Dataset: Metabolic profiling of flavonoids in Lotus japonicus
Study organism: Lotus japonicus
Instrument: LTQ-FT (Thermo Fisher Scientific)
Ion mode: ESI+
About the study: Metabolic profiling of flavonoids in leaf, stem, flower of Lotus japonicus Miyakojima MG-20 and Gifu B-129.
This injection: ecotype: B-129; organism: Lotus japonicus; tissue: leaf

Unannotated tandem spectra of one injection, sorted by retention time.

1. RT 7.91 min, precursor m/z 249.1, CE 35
- +++, over 20%: 115.0; 173.0
- ++, 5 to 20%: 101.0; 117.0; 174.0; 175.0
- +, up to 5%: 116.0; 133.1; 154.1; 191.0; 208.0; 230.5; 231.2

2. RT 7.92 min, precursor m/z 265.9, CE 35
- +++, over 20%: 249.1
- ++, 5 to 20%: 170.1
- +, up to 5%: 185.1; 192.1; 202.1; 213.1; 221.3; 225.0; 238.3; 247.1; 257.1

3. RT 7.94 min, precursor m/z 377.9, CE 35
- +++, over 20%: 310.0
- ++, 5 to 20%: 308.0; 309.2; 311.0
- +, up to 5%: 281.1; 336.9

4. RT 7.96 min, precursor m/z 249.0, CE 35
- +++, over 20%: 115.0; 173.0
- ++, 5 to 20%: 101.1; 116.9; 175.0
- +, up to 5%: 133.0; 154.0; 174.2; 205.0; 207.9; 230.3; 231.0

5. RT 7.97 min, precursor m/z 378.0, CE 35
- +++, over 20%: 309.3; 310.0
- ++, 5 to 20%: 308.1; 311.0

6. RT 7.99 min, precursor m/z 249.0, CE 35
- +++, over 20%: 115.0; 173.0
- ++, 5 to 20%: 101.0; 117.1; 175.0; 231.1
- +, up to 5%: 133.1; 135.1; 153.9; 174.2; 191.1; 204.8; 208.0; 230.1; 232.2

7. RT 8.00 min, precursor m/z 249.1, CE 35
- +++, over 20%: 115.0; 173.0
- ++, 5 to 20%: 100.9; 117.1; 175.1
- +, up to 5%: 133.1; 154.0; 174.3; 191.0; 204.9; 208.0; 231.0

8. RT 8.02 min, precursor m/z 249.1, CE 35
- +++, over 20%: 115.0; 173.0
- ++, 5 to 20%: 117.1; 175.1
- +, up to 5%: 101.1; 116.0; 154.0; 159.0; 174.0; 208.0; 230.3; 231.1

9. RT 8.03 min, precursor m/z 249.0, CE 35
- +++, over 20%: 115.1; 173.0
- ++, 5 to 20%: 101.1; 117.2; 175.1; 231.0
- +, up to 5%: 116.4; 174.2; 191.1; 205.0; 208.0; 230.4

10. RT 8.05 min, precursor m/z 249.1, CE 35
- +++, over 20%: 115.1; 173.0
- ++, 5 to 20%: 101.1; 117.1; 175.0; 231.1
- +, up to 5%: 97.1; 133.0; 154.2; 174.0; 204.0; 204.9; 208.0; 227.7; 230.4

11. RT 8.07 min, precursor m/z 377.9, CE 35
- +++, over 20%: 308.0; 309.2; 310.0
- ++, 5 to 20%: 311.0

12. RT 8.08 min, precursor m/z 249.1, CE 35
- +++, over 20%: 115.0; 173.0
- ++, 5 to 20%: 101.1; 116.9; 175.0; 231.1
- +, up to 5%: 97.1; 133.0; 173.9; 191.1; 204.8; 208.0; 230.3; 239.0
